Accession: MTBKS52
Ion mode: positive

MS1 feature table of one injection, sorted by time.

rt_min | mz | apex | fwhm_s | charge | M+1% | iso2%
17.89 | 354.817 | 6.1e1 | 2 | - | - | -
17.89 | 396.720 | 5.4e1 | 4 | - | - | -
17.89 | 312.791 | 4.0e1 | 2 | - | - | -
17.89 | 174.959 | 2.7e1 | 4 | - | - | -
17.89 | 212.876 | 2.4e1 | 5 | - | - | -
17.89 | 355.814 | 2.4e1 | 4 | - | - | -
17.89 | 426.733 | 2.3e1 | 4 | - | - | -
17.89 | 513.620 | 1.6e1 | 4 | - | - | -
17.89 | 131.932 | 6.0e1 | 4 | - | - | -
17.89 | 133.932 | 3.5e1 | 2 | - | - | -
17.90 | 358.792 | 4.6e1 | 3 | - | - | -
17.90 | 139.993 | 3.6e1 | 6 | - | - | -
17.90 | 124.961 | 2.7e1 | 5 | - | - | -
17.90 | 102.015 | 2.5e1 | 6 | - | - | -
17.91 | 156.969 | 4.3e1 | 7 | - | - | -
17.91 | 122.968 | 1.2e1 | 8 | - | - | -
17.92 | 155.981 | 2.9e1 | 4 | - | - | -
17.93 | 199.985 | 2.2e1 | 11 | - | - | -
17.94 | 159.967 | 6.6e1 | 20 | - | - | -
17.94 | 408.756 | 4.8e1 | 6 | - | - | -
17.94 | 140.996 | 2.0e1 | 4 | - | - | -
17.94 | 451.743 | 1.2e1 | 4 | - | - | -
17.94 | 169.977 | 6.2e1 | 13 | - | - | -
17.94 | 453.760 | 4.9e1 | 3 | - | - | -
17.94 | 102.021 | 2.9e1 | 11 | - | - | -
17.94 | 117.940 | 2.1e1 | 4 | - | - | -
17.94 | 318.783 | 1.6e1 | 4 | - | - | -
17.95 | 112.964 | 6.0e1 | 18 | - | - | -
17.95 | 304.878 | 3.6e1 | 4 | - | - | -
17.95 | 512.784 | 2.0e1 | 3 | - | - | -
17.95 | 153.001 | 1.8e1 | 9 | - | - | -
17.95 | 127.456 | 1.5e1 | 3 | - | - | -
17.96 | 171.990 | 6.1e1 | 14 | - | - | -
17.96 | 165.981 | 2.1e1 | 3 | - | - | -
17.96 | 109.025 | 1.8e1 | 7 | - | - | -
17.96 | 176.972 | 1.4e1 | 5 | - | - | -
17.96 | 143.044 | 1.4e1 | 7 | - | - | -
17.97 | 155.987 | 2.1e1 | 5 | - | - | -
17.98 | 145.931 | 4.6e1 | 3 | - | - | -
17.99 | 147.969 | 5.5e1 | 11 | - | - | -
17.99 | 361.785 | 1.3e1 | 7 | - | - | -
17.99 | 136.465 | 1.1e1 | 7 | - | - | -
17.99 | 193.920 | 7.3e1 | 3 | - | - | -
17.99 | 165.451 | 3.0e1 | 4 | - | - | -
17.99 | 125.471 | 1.8e1 | 10 | - | - | -
17.99 | 239.884 | 1.2e1 | 3 | - | - | -
18.00 | 114.970 | 7.3e1 | 26 | - | - | -
18.00 | 146.979 | 2.5e1 | 10 | - | - | -
18.02 | 193.919 | 7.3e1 | 21 | - | - | -
18.02 | 210.921 | 3.3e1 | 9 | - | - | -
18.02 | 131.974 | 3.2e1 | 14 | - | - | -
18.02 | 110.523 | 3.1e1 | 15 | - | - | -
18.02 | 185.955 | 3.0e1 | 9 | - | - | -
18.02 | 133.971 | 2.0e1 | 4 | - | - | -
18.02 | 206.422 | 1.7e1 | 6 | - | - | -
18.02 | 420.752 | 1.1e1 | 4 | - | - | -
18.02 | 352.853 | 1.1e1 | 4 | - | - | -
18.03 | 304.868 | 2.3e1 | 8 | - | - | -
18.03 | 350.848 | 2.0e1 | 5 | - | - | -
18.04 | 148.472 | 1.3e1 | 6 | - | - | -
18.05 | 310.829 | 3.6e1 | 4 | - | - | -
18.05 | 256.878 | 1.8e1 | 7 | - | - | -
18.05 | 247.863 | 1.3e1 | 3 | - | - | -
18.06 | 334.855 | 5.7e1 | 16 | - | - | -
18.06 | 165.448 | 3.3e1 | 13 | - | - | -
18.06 | 259.879 | 3.1e1 | 9 | - | - | -
18.07 | 287.875 | 6.1e1 | 2 | - | - | -
18.07 | 385.808 | 3.1e1 | 6 | - | - | -
18.07 | 225.891 | 1.6e1 | 6 | - | - | -
18.08 | 130.013 | 1.2e1 | 4 | - | - | -
18.09 | 139.964 | 5.0e1 | 4 | - | - | -
18.09 | 149.961 | 1.9e1 | 5 | - | - | -
18.09 | 217.849 | 1.6e1 | 4 | - | - | -
18.09 | 406.765 | 1.5e1 | 4 | - | - | -
18.09 | 481.685 | 1.2e1 | 4 | - | - | -
18.10 | 310.838 | 3.5e1 | 10 | - | - | -
18.10 | 287.880 | 6.3e1 | 8 | - | - | -
18.10 | 134.476 | 1.3e1 | 11 | - | - | -
18.10 | 141.000 | 1.3e1 | 3 | - | - | -
18.12 | 338.825 | 4.7e1 | 8 | - | - | -
18.12 | 110.526 | 2.1e1 | 4 | - | - | -
18.12 | 210.916 | 1.5e1 | 4 | - | - | -
18.12 | 294.843 | 1.4e1 | 4 | - | - | -
18.14 | 287.876 | 6.9e1 | 8 | - | - | -
18.14 | 293.834 | 4.2e1 | 10 | - | - | -
18.14 | 147.967 | 2.8e1 | 5 | - | - | -
18.14 | 126.970 | 2.1e1 | 6 | - | - | -
18.15 | 408.767 | 4.8e1 | 12 | - | - | -
18.15 | 244.856 | 1.6e1 | 5 | - | - | -
18.16 | 257.875 | 1.5e1 | 7 | - | - | -
18.16 | 455.741 | 1.4e1 | 3 | - | - | -
18.16 | 603.563 | 1.1e1 | 5 | - | - | -
18.17 | 185.915 | 1.3e1 | 5 | - | - | -
18.17 | 125.965 | 1.2e1 | 6 | - | - | -
18.19 | 408.760 | 3.7e1 | 7 | - | - | -
18.20 | 247.854 | 1.9e1 | 5 | - | - | -
18.20 | 117.934 | 1.9e1 | 7 | - | - | -
18.20 | 112.017 | 1.3e1 | 3 | - | - | -
18.21 | 210.922 | 1.8e1 | 3 | - | - | -
18.22 | 144.986 | 1.1e1 | 4 | - | - | -
18.23 | 303.863 | 1.5e1 | 7 | - | - | -
18.23 | 137.969 | 1.2e1 | 7 | - | - | -
18.24 | 139.967 | 6.7e1 | 34 | - | - | -
18.25 | 125.972 | 1.1e1 | 4 | - | - | -
18.27 | 143.962 | 5.0e1 | 31 | - | - | -
18.27 | 287.879 | 4.9e1 | 4 | - | - | -
18.27 | 145.935 | 3.7e1 | 3 | - | - | -
18.27 | 363.778 | 2.8e1 | 5 | - | - | -
18.27 | 154.993 | 4.0e1 | 4 | - | - | -
18.30 | 338.829 | 3.0e1 | 10 | - | - | -
18.31 | 112.965 | 3.2e1 | 11 | - | - | -
18.31 | 234.942 | 2.7e1 | 12 | - | - | -
18.31 | 156.964 | 1.7e1 | 7 | - | - | -
18.31 | 217.854 | 1.2e1 | 3 | - | - | -
18.32 | 131.935 | 1.5e1 | 5 | - | - | -
18.32 | 145.931 | 2.8e1 | 4 | - | - | -
18.33 | 310.832 | 2.1e1 | 8 | - | - | -
18.33 | 262.850 | 1.2e1 | 6 | - | - | -
18.35 | 263.857 | 3.5e1 | 10 | - | - | -
18.35 | 287.872 | 3.1e1 | 4 | - | - | -
18.35 | 146.941 | 1.5e1 | 4 | - | - | -
18.36 | 154.986 | 4.1e1 | 3 | - | - | -
18.37 | 293.832 | 2.5e1 | 4 | - | - | -
18.37 | 275.879 | 1.6e1 | 9 | - | - | -
18.38 | 338.835 | 2.5e1 | 7 | - | - | -
18.38 | 184.983 | 1.1e1 | 4 | - | - | -
18.38 | 102.019 | 1.5e1 | 8 | - | - | -
18.38 | 137.964 | 1.2e1 | 5 | - | - | -
18.39 | 334.855 | 1.4e1 | 4 | - | - | -
18.39 | 184.990 | 1.2e1 | 8 | - | - | -
18.40 | 100.510 | 1.2e1 | 5 | - | - | -
18.41 | 414.715 | 2.2e1 | 8 | - | - | -
18.41 | 287.878 | 2.0e1 | 5 | - | - | -
18.42 | 117.940 | 2.8e1 | 6 | - | - | -
18.43 | 142.960 | 5.0e1 | 9 | - | - | -
18.43 | 158.002 | 1.7e1 | 7 | - | - | -
18.46 | 143.960 | 3.9e1 | 4 | - | - | -
18.46 | 303.870 | 1.7e1 | 4 | - | - | -
18.48 | 186.956 | 4.2e1 | 14 | - | - | -
18.49 | 159.970 | 3.0e1 | 8 | - | - | -
18.49 | 154.973 | 2.3e1 | 10 | - | - | -
18.49 | 414.730 | 1.8e1 | 4 | - | - | -
18.50 | 112.960 | 1.9e1 | 5 | - | - | -
18.50 | 107.954 | 1.8e1 | 5 | - | - | -
18.51 | 111.974 | 2.1e1 | 8 | - | - | -
18.51 | 158.002 | 1.3e1 | 4 | - | - | -
18.52 | 246.854 | 4.9e1 | 10 | - | - | -
18.52 | 135.947 | 2.8e1 | 7 | - | - | -
18.52 | 146.938 | 1.9e1 | 12 | - | - | -
18.54 | 258.878 | 5.2e1 | 12 | - | - | -
18.54 | 408.759 | 2.1e1 | 6 | - | - | -
18.54 | 241.878 | 1.5e1 | 8 | - | - | -
18.54 | 145.935 | 4.0e1 | 8 | - | - | -
18.56 | 143.959 | 3.7e1 | 3 | - | - | -
18.59 | 100.937 | 2.3e1 | 17 | - | - | -
18.60 | 363.776 | 1.1e1 | 10 | - | - | -
18.60 | 142.962 | 4.4e1 | 13 | - | - | -
18.60 | 114.968 | 2.3e1 | 11 | - | - | -
18.60 | 163.942 | 1.2e1 | 5 | - | - | -
18.61 | 159.965 | 2.6e1 | 7 | - | - | -
18.62 | 146.940 | 2.3e1 | 5 | - | - | -
18.64 | 156.967 | 1.2e1 | 4 | - | - | -
18.65 | 143.964 | 4.2e1 | 4 | - | - | -
18.67 | 130.971 | 5.8e1 | 8 | - | - | -
18.67 | 135.947 | 2.8e1 | 7 | - | - | -
18.68 | 139.968 | 3.4e1 | 10 | - | - | -
18.68 | 186.956 | 2.9e1 | 6 | - | - | -
18.68 | 146.936 | 2.6e1 | 3 | - | - | -
18.71 | 143.960 | 3.8e1 | 15 | - | - | -
18.75 | 107.952 | 1.8e1 | 7 | - | - | -
18.76 | 163.943 | 1.1e1 | 3 | - | - | -
18.79 | 258.878 | 3.1e1 | 5 | - | - | -
18.79 | 414.717 | 1.2e1 | 4 | - | - | -
18.80 | 408.758 | 1.6e1 | 3 | - | - | -
18.81 | 145.931 | 3.9e1 | 9 | - | - | -
18.87 | 193.918 | 1.4e1 | 5 | - | - | -
18.87 | 135.952 | 3.1e1 | 7 | - | - | -
18.87 | 159.969 | 2.2e1 | 7 | - | - | -
18.87 | 154.971 | 1.2e1 | 9 | - | - | -
18.87 | 112.959 | 1.1e1 | 7 | - | - | -
18.89 | 114.966 | 1.8e1 | 4 | - | - | -
18.90 | 100.933 | 1.5e1 | 4 | - | - | -
18.91 | 142.964 | 2.8e1 | 11 | - | - | -
18.92 | 130.969 | 4.3e1 | 14 | - | - | -
18.93 | 112.962 | 1.2e1 | 6 | - | - | -
18.94 | 258.873 | 2.8e1 | 6 | - | - | -
18.95 | 100.938 | 2.2e1 | 6 | - | - | -
18.98 | 193.919 | 1.4e1 | 5 | - | - | -
18.99 | 408.772 | 1.3e1 | 6 | - | - | -
18.99 | 101.967 | 1.1e1 | 4 | - | - | -
19.00 | 143.958 | 4.6e1 | 8 | - | - | -
19.03 | 143.961 | 3.1e1 | 5 | - | - | -
19.03 | 146.940 | 2.7e1 | 18 | - | - | -
19.03 | 246.864 | 1.2e1 | 3 | - | - | -
19.05 | 159.967 | 1.6e1 | 4 | - | - | -
19.05 | 241.870 | 1.1e1 | 6 | - | - | -
19.08 | 263.863 | 1.6e1 | 3 | - | - | -
19.10 | 142.965 | 2.4e1 | 5 | - | - | -
19.10 | 107.955 | 2.3e1 | 23 | - | - | -
19.13 | 146.943 | 2.7e1 | 6 | - | - | -
